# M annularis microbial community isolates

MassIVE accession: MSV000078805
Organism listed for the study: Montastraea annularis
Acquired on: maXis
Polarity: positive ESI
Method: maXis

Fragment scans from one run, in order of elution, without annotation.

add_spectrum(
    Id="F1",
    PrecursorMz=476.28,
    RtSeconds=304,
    mz=np.array([313.27, 350.94, 405.16, 428.19, 433.23, 443.88, 447.06, 455.12, 465.22, 476.28]),
    ab=np.array([385, 307, 463, 400, 634, 297, 283, 307, 322, 999])
)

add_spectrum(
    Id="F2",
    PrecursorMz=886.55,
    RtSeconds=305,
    mz=np.array([122.29, 165.15, 171.91, 227.10, 260.13, 282.28, 395.33, 644.20, 883.52, 886.55]),
    ab=np.array([436, 563, 400, 409, 472, 772, 999, 409, 436, 881])
)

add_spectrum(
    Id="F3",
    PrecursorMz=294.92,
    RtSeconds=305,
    mz=np.array([182.91, 203.91, 207.93, 213.88, 214.92, 231.44, 246.44, 256.90, 261.41, 265.12]),
    ab=np.array([645, 489, 614, 572, 999, 572, 624, 541, 562, 510])
)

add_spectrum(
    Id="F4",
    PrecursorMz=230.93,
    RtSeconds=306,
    mz=np.array([163.96, 174.44, 179.96, 182.94, 184.13, 186.41, 197.96, 200.95, 208.43, 212.92]),
    ab=np.array([630, 619, 640, 869, 597, 565, 554, 554, 586, 999])
)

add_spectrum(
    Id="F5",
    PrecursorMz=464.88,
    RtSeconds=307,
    mz=np.array([205.06, 314.85, 385.49, 387.29, 387.85, 388.82, 410.86, 453.76, 462.75, 463.25]),
    ab=np.array([331, 337, 362, 417, 349, 343, 374, 392, 999, 631])
)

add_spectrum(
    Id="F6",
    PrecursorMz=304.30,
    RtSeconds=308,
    mz=np.array([185.91, 200.88, 245.90, 252.92, 255.19, 262.44, 269.93, 276.10, 291.41, 304.30]),
    ab=np.array([231, 253, 240, 284, 288, 266, 301, 253, 249, 999])
)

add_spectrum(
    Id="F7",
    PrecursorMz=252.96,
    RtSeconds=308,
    mz=np.array([101.24, 213.92, 216.94, 224.43, 232.93, 234.95, 239.94, 240.93, 251.14, 252.96]),
    ab=np.array([187, 278, 580, 197, 187, 999, 321, 321, 197, 702])
)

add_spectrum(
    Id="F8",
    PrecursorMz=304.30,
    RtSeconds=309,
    mz=np.array([224.93, 233.94, 235.94, 248.94, 256.91, 261.91, 263.08, 278.93, 295.91, 304.30]),
    ab=np.array([509, 568, 588, 480, 588, 999, 539, 500, 500, 793])
)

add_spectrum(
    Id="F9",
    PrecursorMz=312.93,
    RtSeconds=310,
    mz=np.array([180.05, 214.90, 236.86, 258.90, 276.91, 276.93, 282.88, 284.40, 294.92, 312.93]),
    ab=np.array([401, 375, 395, 420, 566, 388, 369, 452, 999, 579])
)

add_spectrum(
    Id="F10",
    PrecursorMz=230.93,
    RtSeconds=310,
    mz=np.array([158.93, 183.95, 184.96, 187.13, 194.91, 196.94, 199.42, 203.46, 205.94, 208.43]),
    ab=np.array([999, 472, 564, 620, 749, 472, 675, 490, 462, 481])
)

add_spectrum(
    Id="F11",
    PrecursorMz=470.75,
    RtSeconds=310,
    mz=np.array([174.98, 217.02, 294.12, 350.87, 365.22, 407.85, 428.18, 431.36, 468.81, 470.75]),
    ab=np.array([458, 398, 421, 443, 466, 390, 406, 443, 390, 999])
)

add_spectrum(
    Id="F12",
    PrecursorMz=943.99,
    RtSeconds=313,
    mz=np.array([114.07, 285.16, 320.15, 450.26, 726.41, 739.29, 769.82, 830.29, 857.62, 943.99]),
    ab=np.array([387, 438, 469, 560, 662, 520, 428, 418, 489, 999])
)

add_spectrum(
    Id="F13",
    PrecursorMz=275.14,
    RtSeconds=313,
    mz=np.array([180.95, 186.92, 198.98, 216.94, 230.94, 234.95, 235.95, 252.96, 257.97, 258.98]),
    ab=np.array([252, 252, 229, 446, 298, 999, 232, 414, 263, 321])
)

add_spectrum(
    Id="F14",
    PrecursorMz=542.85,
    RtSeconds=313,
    mz=np.array([383.81, 422.39, 428.85, 448.91, 462.80, 464.87, 465.12, 488.58, 498.50, 509.51]),
    ab=np.array([547, 547, 603, 500, 565, 688, 490, 490, 999, 490])
)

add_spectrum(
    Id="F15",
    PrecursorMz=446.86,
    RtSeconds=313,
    mz=np.array([262.94, 305.99, 331.38, 342.89, 345.89, 361.85, 375.31, 390.34, 397.13, 445.31]),
    ab=np.array([504, 626, 555, 504, 686, 515, 504, 555, 525, 999])
)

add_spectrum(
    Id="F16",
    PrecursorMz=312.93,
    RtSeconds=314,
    mz=np.array([212.98, 258.90, 271.48, 275.64, 276.91, 281.43, 289.90, 294.92, 300.40, 312.92]),
    ab=np.array([297, 341, 302, 341, 658, 307, 400, 999, 282, 727])
)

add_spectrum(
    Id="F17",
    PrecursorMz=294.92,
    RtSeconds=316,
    mz=np.array([223.11, 224.89, 232.92, 233.43, 246.42, 254.93, 259.55, 272.63, 275.91, 278.92]),
    ab=np.array([603, 603, 840, 583, 594, 613, 573, 999, 682, 643])
)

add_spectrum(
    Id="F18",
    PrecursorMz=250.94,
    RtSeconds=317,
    mz=np.array([182.94, 184.97, 193.44, 198.67, 199.94, 216.94, 221.95, 226.94, 232.94, 234.95]),
    ab=np.array([340, 305, 191, 182, 195, 256, 211, 201, 289, 999])
)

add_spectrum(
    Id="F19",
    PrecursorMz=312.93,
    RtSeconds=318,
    mz=np.array([211.24, 255.13, 258.90, 263.11, 266.92, 272.13, 277.92, 294.92, 296.91, 299.90]),
    ab=np.array([342, 320, 440, 315, 434, 614, 418, 999, 364, 576])
)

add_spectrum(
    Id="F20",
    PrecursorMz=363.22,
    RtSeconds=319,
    mz=np.array([143.31, 152.96, 207.10, 243.90, 275.14, 287.38, 322.89, 352.90, 363.22, 363.26]),
    ab=np.array([428, 436, 444, 516, 579, 491, 452, 460, 999, 436])
)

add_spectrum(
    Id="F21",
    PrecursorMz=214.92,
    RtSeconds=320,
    mz=np.array([155.36, 165.92, 166.92, 173.12, 174.93, 175.05, 185.94, 192.96, 194.64, 200.95]),
    ab=np.array([395, 381, 460, 381, 374, 388, 395, 402, 446, 999])
)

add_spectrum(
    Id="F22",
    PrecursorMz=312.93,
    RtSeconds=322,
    mz=np.array([232.92, 258.90, 272.13, 276.91, 278.90, 294.40, 294.92, 296.92, 300.40, 312.93]),
    ab=np.array([326, 438, 999, 525, 357, 336, 535, 357, 352, 739])
)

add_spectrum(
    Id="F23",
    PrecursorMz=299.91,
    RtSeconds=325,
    mz=np.array([154.94, 183.35, 198.94, 227.05, 248.94, 265.94, 271.94, 276.94, 290.91, 299.91]),
    ab=np.array([574, 606, 606, 563, 978, 659, 574, 999, 659, 638])
)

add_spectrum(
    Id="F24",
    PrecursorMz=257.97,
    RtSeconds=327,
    mz=np.array([136.93, 154.94, 198.93, 215.90, 234.95, 235.96, 236.96, 252.96, 253.95, 256.30]),
    ab=np.array([588, 581, 503, 405, 947, 444, 359, 999, 385, 490])
)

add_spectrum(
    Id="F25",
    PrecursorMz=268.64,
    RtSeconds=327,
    mz=np.array([138.83, 222.89, 231.13, 235.96, 248.96, 259.63, 260.15, 262.94, 264.44, 268.64]),
    ab=np.array([737, 720, 720, 884, 934, 983, 819, 852, 770, 999])
)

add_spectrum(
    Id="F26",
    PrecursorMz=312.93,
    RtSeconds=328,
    mz=np.array([134.65, 134.94, 167.01, 263.87, 275.14, 276.91, 286.56, 290.90, 294.92, 312.93]),
    ab=np.array([333, 370, 327, 327, 333, 382, 327, 623, 999, 549])
)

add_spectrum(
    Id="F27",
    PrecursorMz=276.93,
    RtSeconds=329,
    mz=np.array([180.95, 198.89, 198.93, 198.96, 216.94, 234.95, 236.95, 242.93, 252.96, 257.97]),
    ab=np.array([285, 181, 294, 285, 500, 999, 257, 187, 460, 251])
)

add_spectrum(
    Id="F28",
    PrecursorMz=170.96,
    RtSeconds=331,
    mz=np.array([109.10, 122.55, 130.01, 131.02, 134.94, 138.95, 146.48, 150.02, 152.97, 170.97]),
    ab=np.array([353, 433, 999, 426, 382, 382, 360, 323, 323, 588])
)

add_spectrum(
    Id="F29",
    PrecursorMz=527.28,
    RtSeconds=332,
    mz=np.array([228.96, 237.26, 377.43, 391.44, 435.11, 474.59, 486.81, 499.84, 506.56, 527.29]),
    ab=np.array([317, 300, 311, 306, 359, 347, 300, 306, 306, 999])
)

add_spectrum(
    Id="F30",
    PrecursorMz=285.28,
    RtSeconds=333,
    mz=np.array([121.10, 130.50, 237.13, 242.93, 244.91, 244.94, 244.96, 253.41, 269.93, 271.92]),
    ab=np.array([588, 688, 655, 999, 699, 677, 666, 666, 599, 599])
)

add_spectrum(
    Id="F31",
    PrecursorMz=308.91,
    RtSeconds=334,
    mz=np.array([211.41, 216.43, 246.93, 248.90, 257.40, 270.92, 276.91, 282.40, 290.90, 309.13]),
    ab=np.array([538, 720, 538, 528, 538, 547, 547, 615, 663, 999])
)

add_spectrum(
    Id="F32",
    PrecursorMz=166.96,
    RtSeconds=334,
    mz=np.array([96.95, 102.57, 108.90, 125.99, 127.47, 128.03, 140.95, 144.00, 148.02, 154.01]),
    ab=np.array([357, 364, 335, 706, 321, 414, 357, 999, 335, 435])
)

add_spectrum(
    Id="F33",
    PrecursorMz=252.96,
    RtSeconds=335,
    mz=np.array([198.93, 203.91, 212.94, 216.94, 230.93, 232.93, 234.95, 235.94, 235.96, 239.94]),
    ab=np.array([370, 264, 248, 719, 443, 313, 999, 260, 272, 410])
)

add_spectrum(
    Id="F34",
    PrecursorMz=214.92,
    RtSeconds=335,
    mz=np.array([125.97, 145.95, 163.96, 168.93, 176.12, 183.44, 184.93, 193.95, 200.95, 202.45]),
    ab=np.array([593, 670, 626, 571, 560, 702, 648, 582, 999, 626])
)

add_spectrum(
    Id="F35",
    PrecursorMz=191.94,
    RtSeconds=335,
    mz=np.array([131.96, 137.45, 144.99, 148.48, 156.96, 163.59, 163.97, 170.96, 183.93, 185.96]),
    ab=np.array([633, 611, 999, 555, 533, 533, 666, 588, 655, 577])
)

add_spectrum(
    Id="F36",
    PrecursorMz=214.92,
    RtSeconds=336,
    mz=np.array([145.97, 157.93, 182.94, 187.05, 191.94, 194.95, 200.00, 200.95, 209.95, 212.97]),
    ab=np.array([437, 460, 749, 468, 773, 492, 445, 999, 624, 453])
)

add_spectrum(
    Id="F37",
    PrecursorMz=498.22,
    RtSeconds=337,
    mz=np.array([181.05, 195.03, 230.86, 237.06, 272.55, 322.41, 361.38, 434.11, 464.82, 487.79]),
    ab=np.array([757, 908, 697, 908, 999, 697, 908, 727, 757, 727])
)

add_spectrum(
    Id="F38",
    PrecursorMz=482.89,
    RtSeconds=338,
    mz=np.array([123.11, 135.12, 271.59, 313.27, 350.87, 388.17, 395.84, 407.32, 436.84, 481.28]),
    ab=np.array([489, 574, 521, 999, 478, 627, 680, 489, 510, 712])
)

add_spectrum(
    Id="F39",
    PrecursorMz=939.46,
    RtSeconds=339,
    mz=np.array([265.00, 332.69, 478.91, 485.10, 575.26, 686.71, 767.39, 889.84, 939.44, 939.63]),
    ab=np.array([330, 346, 346, 322, 370, 370, 346, 338, 999, 346])
)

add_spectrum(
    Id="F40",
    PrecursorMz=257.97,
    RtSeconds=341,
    mz=np.array([178.92, 185.06, 194.91, 198.92, 205.54, 216.94, 234.95, 239.94, 244.92, 252.95]),
    ab=np.array([571, 490, 508, 553, 616, 518, 999, 500, 500, 687])
)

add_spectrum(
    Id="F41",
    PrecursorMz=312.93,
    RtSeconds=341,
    mz=np.array([206.85, 269.92, 270.93, 276.91, 281.08, 286.91, 291.90, 294.92, 309.90, 312.93]),
    ab=np.array([500, 679, 508, 802, 491, 704, 516, 999, 483, 893])
)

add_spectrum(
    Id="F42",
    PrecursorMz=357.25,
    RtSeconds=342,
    mz=np.array([269.93, 274.92, 290.90, 297.90, 307.42, 309.43, 319.89, 324.91, 336.57, 357.25]),
    ab=np.array([267, 188, 184, 202, 180, 191, 188, 202, 249, 999])
)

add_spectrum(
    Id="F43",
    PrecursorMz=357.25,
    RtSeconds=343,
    mz=np.array([213.89, 253.91, 269.91, 270.89, 273.39, 290.90, 308.54, 312.54, 324.88, 357.25]),
    ab=np.array([129, 133, 252, 140, 175, 217, 129, 153, 144, 999])
)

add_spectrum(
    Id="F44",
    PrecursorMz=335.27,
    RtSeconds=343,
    mz=np.array([207.18, 253.55, 259.09, 290.91, 294.92, 295.92, 298.31, 304.87, 317.93, 335.27]),
    ab=np.array([743, 431, 393, 549, 425, 606, 350, 350, 418, 999])
)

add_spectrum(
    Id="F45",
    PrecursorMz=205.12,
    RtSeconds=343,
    mz=np.array([156.97, 164.97, 166.96, 174.49, 176.56, 182.98, 184.97, 193.94, 200.95, 205.12]),
    ab=np.array([716, 495, 699, 521, 469, 645, 999, 513, 592, 557])
)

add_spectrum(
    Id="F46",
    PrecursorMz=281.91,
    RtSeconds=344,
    mz=np.array([215.89, 235.94, 242.96, 247.52, 252.91, 269.19, 269.92, 270.92, 271.12, 271.92]),
    ab=np.array([546, 536, 577, 587, 566, 628, 999, 566, 556, 628])
)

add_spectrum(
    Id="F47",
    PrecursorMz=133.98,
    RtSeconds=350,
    mz=np.array([106.96, 111.53, 115.97, 116.11, 116.93, 125.71, 125.98, 126.04, 133.98]),
    ab=np.array([426, 746, 706, 213, 506, 506, 999, 186, 786])
)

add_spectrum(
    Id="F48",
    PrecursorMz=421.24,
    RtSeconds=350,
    mz=np.array([288.00, 300.90, 303.91, 322.80, 344.22, 351.38, 354.31, 375.23, 383.91, 421.23]),
    ab=np.array([379, 367, 379, 354, 341, 341, 417, 367, 354, 999])
)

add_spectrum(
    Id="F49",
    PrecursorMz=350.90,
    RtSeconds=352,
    mz=np.array([192.92, 229.17, 275.86, 291.65, 303.22, 303.92, 304.89, 321.39, 329.89, 330.92]),
    ab=np.array([617, 519, 529, 637, 490, 500, 490, 490, 999, 529])
)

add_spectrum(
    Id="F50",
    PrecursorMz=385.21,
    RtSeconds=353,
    mz=np.array([182.95, 233.07, 256.87, 313.18, 320.87, 331.21, 335.88, 351.58, 364.91, 385.20]),
    ab=np.array([301, 313, 307, 999, 325, 349, 355, 431, 438, 993])
)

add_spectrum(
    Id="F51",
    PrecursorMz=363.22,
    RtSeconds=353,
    mz=np.array([177.02, 195.03, 291.90, 300.89, 305.86, 324.79, 330.86, 337.03, 338.91, 363.22]),
    ab=np.array([682, 616, 441, 716, 999, 433, 516, 524, 483, 966])
)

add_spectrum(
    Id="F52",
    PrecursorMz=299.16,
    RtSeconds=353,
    mz=np.array([122.29, 194.38, 198.92, 212.92, 230.92, 232.93, 240.44, 244.38, 257.25, 264.84]),
    ab=np.array([469, 443, 452, 599, 443, 999, 582, 504, 426, 443])
)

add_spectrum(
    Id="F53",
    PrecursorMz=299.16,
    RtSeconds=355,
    mz=np.array([214.92, 232.93, 235.68, 248.95, 251.40, 257.23, 260.90, 260.92, 269.92, 281.13]),
    ab=np.array([486, 902, 575, 513, 521, 583, 716, 513, 999, 504])
)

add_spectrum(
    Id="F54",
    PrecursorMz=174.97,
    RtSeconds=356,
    mz=np.array([102.94, 120.86, 132.00, 133.98, 139.98, 142.99, 156.96, 162.50, 165.46, 174.97]),
    ab=np.array([335, 387, 456, 583, 375, 600, 595, 335, 358, 999])
)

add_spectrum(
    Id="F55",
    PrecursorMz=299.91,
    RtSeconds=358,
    mz=np.array([163.00, 212.92, 222.95, 264.95, 265.94, 266.94, 274.95, 276.92, 276.94, 279.13]),
    ab=np.array([495, 841, 653, 544, 504, 663, 514, 485, 999, 514])
)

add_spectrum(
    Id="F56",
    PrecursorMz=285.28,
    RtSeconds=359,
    mz=np.array([202.97, 234.95, 240.53, 251.92, 253.42, 260.91, 263.85, 278.94, 282.42, 285.17]),
    ab=np.array([426, 999, 411, 433, 411, 793, 375, 404, 411, 382])
)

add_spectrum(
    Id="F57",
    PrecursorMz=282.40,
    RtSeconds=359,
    mz=np.array([207.93, 211.90, 244.89, 244.94, 247.24, 253.94, 260.91, 268.92, 269.91, 271.42]),
    ab=np.array([565, 666, 515, 484, 504, 575, 838, 535, 999, 545])
)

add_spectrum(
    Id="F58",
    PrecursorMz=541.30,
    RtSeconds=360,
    mz=np.array([366.28, 448.87, 464.87, 489.47, 490.98, 498.49, 498.99, 507.50, 508.01, 541.30]),
    ab=np.array([945, 858, 999, 815, 771, 879, 836, 956, 847, 771])
)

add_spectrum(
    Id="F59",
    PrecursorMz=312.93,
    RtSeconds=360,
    mz=np.array([232.93, 236.40, 237.88, 282.24, 282.90, 290.91, 294.92, 302.40, 312.93, 312.98]),
    ab=np.array([517, 666, 535, 491, 561, 999, 666, 526, 675, 605])
)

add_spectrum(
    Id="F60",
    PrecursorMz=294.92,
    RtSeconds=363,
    mz=np.array([193.93, 219.07, 237.87, 240.00, 250.94, 259.92, 273.14, 273.16, 276.58, 284.94]),
    ab=np.array([561, 543, 579, 508, 999, 508, 517, 535, 648, 587])
)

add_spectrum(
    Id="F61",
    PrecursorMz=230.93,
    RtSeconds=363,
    mz=np.array([109.10, 155.92, 173.95, 184.96, 195.62, 198.63, 200.95, 201.43, 208.96, 214.92]),
    ab=np.array([514, 638, 466, 466, 590, 504, 466, 476, 514, 999])
)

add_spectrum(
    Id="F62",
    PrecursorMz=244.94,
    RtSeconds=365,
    mz=np.array([166.96, 203.14, 212.92, 218.97, 221.93, 226.00, 230.94, 231.43, 231.94, 239.95]),
    ab=np.array([299, 350, 310, 299, 310, 282, 999, 361, 288, 367])
)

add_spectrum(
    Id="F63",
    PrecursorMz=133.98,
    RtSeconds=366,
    mz=np.array([97.96, 106.96, 115.97, 116.93, 116.96, 121.09, 124.97, 133.90]),
    ab=np.array([636, 802, 999, 636, 182, 545, 530, 651])
)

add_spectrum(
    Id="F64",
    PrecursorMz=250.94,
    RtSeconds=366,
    mz=np.array([165.42, 185.47, 192.92, 214.92, 216.94, 223.94, 226.93, 230.93, 232.93, 234.95]),
    ab=np.array([175, 172, 142, 207, 227, 180, 147, 156, 210, 999])
)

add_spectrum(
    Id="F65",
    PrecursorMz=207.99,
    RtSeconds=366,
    mz=np.array([137.96, 157.00, 157.95, 166.96, 170.96, 176.20, 178.95, 184.97, 191.03, 204.96]),
    ab=np.array([392, 352, 503, 424, 376, 400, 408, 999, 408, 376])
)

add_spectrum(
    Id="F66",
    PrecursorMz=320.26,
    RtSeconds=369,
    mz=np.array([158.52, 220.88, 238.88, 273.95, 279.86, 281.92, 291.37, 291.39, 297.90, 299.90]),
    ab=np.array([604, 670, 538, 549, 593, 571, 571, 571, 571, 999])
)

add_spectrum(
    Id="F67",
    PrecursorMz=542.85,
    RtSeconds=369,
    mz=np.array([371.84, 451.99, 465.87, 484.97, 493.96, 507.51, 510.00, 510.45, 518.99, 524.94]),
    ab=np.array([456, 504, 534, 562, 553, 737, 999, 553, 543, 553])
)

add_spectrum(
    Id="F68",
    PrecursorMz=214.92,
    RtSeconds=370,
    mz=np.array([127.06, 134.48, 164.93, 165.42, 165.93, 175.94, 182.93, 190.62, 192.98, 200.94]),
    ab=np.array([547, 505, 999, 558, 558, 694, 610, 536, 526, 810])
)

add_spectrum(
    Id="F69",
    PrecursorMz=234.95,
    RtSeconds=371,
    mz=np.array([173.95, 184.45, 193.43, 193.96, 200.94, 209.95, 214.97, 216.94, 232.93, 234.95]),
    ab=np.array([255, 287, 274, 301, 278, 511, 278, 584, 287, 999])
)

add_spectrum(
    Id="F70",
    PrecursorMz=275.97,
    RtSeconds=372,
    mz=np.array([198.93, 213.48, 216.94, 217.94, 230.94, 234.13, 234.95, 252.96, 253.91, 257.97]),
    ab=np.array([623, 236, 582, 260, 192, 195, 999, 195, 192, 272])
)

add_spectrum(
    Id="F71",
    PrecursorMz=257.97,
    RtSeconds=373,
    mz=np.array([104.80, 187.95, 198.93, 200.92, 209.94, 233.06, 234.95, 247.44, 256.30, 257.95]),
    ab=np.array([325, 331, 301, 307, 325, 331, 999, 319, 361, 710])
)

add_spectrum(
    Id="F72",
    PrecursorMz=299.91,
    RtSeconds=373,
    mz=np.array([214.92, 234.90, 240.45, 254.59, 258.92, 263.91, 271.92, 274.45, 279.15, 281.93]),
    ab=np.array([574, 531, 553, 595, 797, 638, 531, 531, 861, 999])
)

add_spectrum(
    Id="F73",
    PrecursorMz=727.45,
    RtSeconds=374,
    mz=np.array([146.10, 370.35, 492.97, 512.75, 524.94, 552.74, 571.71, 575.75, 617.26, 727.46]),
    ab=np.array([507, 325, 317, 436, 349, 380, 404, 389, 428, 999])
)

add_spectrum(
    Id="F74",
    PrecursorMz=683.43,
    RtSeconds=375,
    mz=np.array([431.87, 452.41, 483.67, 486.26, 513.79, 578.77, 597.33, 602.15, 604.40, 683.44]),
    ab=np.array([387, 622, 775, 469, 520, 387, 540, 560, 510, 999])
)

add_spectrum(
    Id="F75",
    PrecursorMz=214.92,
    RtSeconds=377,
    mz=np.array([161.98, 165.92, 173.93, 180.47, 181.07, 182.94, 191.95, 194.45, 200.95, 209.96]),
    ab=np.array([854, 912, 782, 767, 854, 999, 999, 767, 811, 753])
)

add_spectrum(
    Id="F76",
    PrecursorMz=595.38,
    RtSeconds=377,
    mz=np.array([275.37, 277.87, 300.89, 423.47, 449.48, 523.52, 559.09, 563.28, 570.29, 595.38]),
    ab=np.array([218, 282, 223, 223, 223, 218, 335, 260, 260, 999])
)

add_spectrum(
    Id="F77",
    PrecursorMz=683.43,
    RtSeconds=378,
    mz=np.array([238.98, 332.85, 367.60, 374.30, 387.85, 567.26, 573.43, 597.41, 680.39, 683.44]),
    ab=np.array([153, 156, 153, 156, 193, 150, 173, 146, 146, 999])
)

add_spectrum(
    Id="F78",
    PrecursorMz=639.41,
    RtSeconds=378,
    mz=np.array([368.88, 410.23, 430.85, 467.84, 497.82, 505.46, 596.79, 626.29, 639.40, 639.51]),
    ab=np.array([326, 402, 319, 416, 368, 437, 395, 472, 999, 375])
)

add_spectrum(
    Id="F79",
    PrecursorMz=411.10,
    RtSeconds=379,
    mz=np.array([281.97, 295.15, 354.88, 370.89, 374.97, 378.19, 378.35, 389.88, 396.89, 411.09]),
    ab=np.array([233, 269, 224, 233, 233, 255, 260, 264, 224, 999])
)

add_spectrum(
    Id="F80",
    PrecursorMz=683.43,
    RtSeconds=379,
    mz=np.array([326.06, 376.17, 439.22, 576.76, 581.20, 602.78, 678.71, 683.28, 683.37, 683.44]),
    ab=np.array([103, 100, 120, 131, 155, 108, 139, 110, 120, 999])
)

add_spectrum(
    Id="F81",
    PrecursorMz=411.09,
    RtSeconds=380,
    mz=np.array([187.94, 335.89, 342.27, 353.38, 355.03, 362.87, 364.57, 368.70, 378.87, 411.10]),
    ab=np.array([322, 396, 302, 436, 302, 349, 402, 315, 362, 999])
)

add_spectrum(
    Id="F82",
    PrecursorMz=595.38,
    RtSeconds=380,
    mz=np.array([155.07, 326.60, 458.84, 466.24, 495.13, 499.79, 549.68, 555.43, 562.41, 595.38]),
    ab=np.array([192, 172, 172, 143, 150, 146, 169, 189, 156, 999])
)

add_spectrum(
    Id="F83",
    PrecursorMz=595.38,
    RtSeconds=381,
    mz=np.array([209.48, 216.09, 400.20, 420.86, 425.72, 430.83, 506.13, 509.27, 595.14, 595.38]),
    ab=np.array([236, 222, 227, 245, 227, 282, 213, 264, 231, 999])
)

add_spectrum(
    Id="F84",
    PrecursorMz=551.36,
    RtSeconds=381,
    mz=np.array([406.76, 452.81, 467.70, 480.85, 482.78, 487.79, 505.13, 518.50, 536.77, 551.36]),
    ab=np.array([268, 594, 274, 359, 294, 333, 320, 287, 294, 999])
)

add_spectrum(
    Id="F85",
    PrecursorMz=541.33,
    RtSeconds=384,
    mz=np.array([322.88, 350.88, 392.83, 405.15, 444.82, 464.83, 498.51, 499.00, 538.92, 541.33]),
    ab=np.array([309, 315, 490, 349, 315, 355, 999, 597, 396, 389])
)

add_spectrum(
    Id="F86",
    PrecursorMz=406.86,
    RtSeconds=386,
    mz=np.array([340.36, 341.23, 369.14, 372.85, 378.35, 378.85, 381.89, 385.75, 386.52, 388.14]),
    ab=np.array([486, 730, 391, 434, 452, 591, 426, 443, 999, 426])
)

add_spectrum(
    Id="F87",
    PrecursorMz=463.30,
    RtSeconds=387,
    mz=np.array([156.08, 338.89, 360.85, 377.20, 387.24, 416.18, 429.24, 442.67, 453.36, 463.30]),
    ab=np.array([297, 339, 424, 285, 303, 309, 297, 297, 297, 999])
)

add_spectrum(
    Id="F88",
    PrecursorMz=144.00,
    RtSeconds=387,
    mz=np.array([103.96, 116.47, 121.97, 124.98, 131.96, 133.96, 133.99, 134.48, 144.14]),
    ab=np.array([780, 698, 493, 999, 479, 205, 588, 410, 684])
)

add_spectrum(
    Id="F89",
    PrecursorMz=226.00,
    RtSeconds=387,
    mz=np.array([156.07, 160.43, 163.94, 166.96, 184.03, 184.97, 186.95, 195.95, 202.04, 210.12]),
    ab=np.array([471, 512, 438, 636, 619, 999, 446, 438, 503, 512])
)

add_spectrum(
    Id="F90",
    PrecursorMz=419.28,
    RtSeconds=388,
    mz=np.array([105.06, 283.85, 301.21, 334.88, 350.89, 351.38, 385.01, 386.34, 389.89, 419.28]),
    ab=np.array([279, 310, 305, 284, 268, 279, 326, 252, 273, 999])
)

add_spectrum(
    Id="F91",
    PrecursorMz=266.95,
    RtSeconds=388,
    mz=np.array([111.12, 134.94, 170.42, 230.93, 236.23, 236.66, 239.93, 242.92, 250.95, 267.17]),
    ab=np.array([479, 479, 775, 571, 479, 632, 469, 999, 571, 550])
)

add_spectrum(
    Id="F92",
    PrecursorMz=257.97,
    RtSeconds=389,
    mz=np.array([148.04, 194.94, 197.92, 210.91, 216.94, 234.94, 251.95, 252.95, 254.96, 257.96]),
    ab=np.array([320, 298, 298, 381, 486, 999, 320, 326, 342, 381])
)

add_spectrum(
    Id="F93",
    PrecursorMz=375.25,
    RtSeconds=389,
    mz=np.array([266.85, 273.89, 298.37, 329.88, 331.22, 336.89, 337.55, 342.87, 354.89, 375.25]),
    ab=np.array([324, 363, 324, 448, 337, 337, 402, 409, 513, 999])
)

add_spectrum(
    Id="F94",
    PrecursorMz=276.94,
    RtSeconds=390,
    mz=np.array([198.93, 199.93, 208.93, 213.89, 216.94, 218.94, 234.95, 235.95, 258.97, 269.93]),
    ab=np.array([400, 227, 190, 196, 403, 193, 999, 201, 201, 170])
)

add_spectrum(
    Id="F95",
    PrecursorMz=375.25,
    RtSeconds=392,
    mz=np.array([136.93, 180.96, 307.88, 315.84, 316.92, 320.88, 322.89, 327.55, 354.88, 375.25]),
    ab=np.array([239, 283, 231, 223, 247, 227, 275, 235, 585, 999])
)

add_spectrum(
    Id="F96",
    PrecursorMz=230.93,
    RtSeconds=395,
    mz=np.array([155.93, 170.93, 188.65, 197.13, 198.98, 199.42, 200.94, 201.45, 208.43, 212.92]),
    ab=np.array([487, 426, 434, 495, 469, 460, 999, 487, 417, 521])
)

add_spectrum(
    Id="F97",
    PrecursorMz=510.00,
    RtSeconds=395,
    mz=np.array([260.18, 364.83, 367.31, 407.33, 416.82, 424.82, 428.85, 446.84, 507.34, 508.34]),
    ab=np.array([494, 555, 444, 515, 575, 454, 444, 474, 999, 777])
)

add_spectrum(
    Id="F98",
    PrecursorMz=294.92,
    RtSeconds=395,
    mz=np.array([188.97, 203.38, 217.92, 231.43, 232.93, 240.89, 262.91, 268.96, 269.92, 286.68]),
    ab=np.array([552, 583, 635, 572, 999, 541, 624, 572, 562, 677])
)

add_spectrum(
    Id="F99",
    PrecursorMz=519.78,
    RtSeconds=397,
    mz=np.array([173.02, 208.08, 283.09, 392.21, 416.85, 454.29, 474.41, 491.31, 497.85, 519.78]),
    ab=np.array([463, 536, 472, 554, 472, 518, 472, 500, 536, 999])
)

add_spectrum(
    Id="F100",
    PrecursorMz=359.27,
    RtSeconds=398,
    mz=np.array([214.95, 216.39, 230.09, 232.92, 269.92, 281.89, 297.92, 298.40, 308.21, 359.27]),
    ab=np.array([148, 179, 156, 154, 151, 167, 148, 148, 145, 999])
)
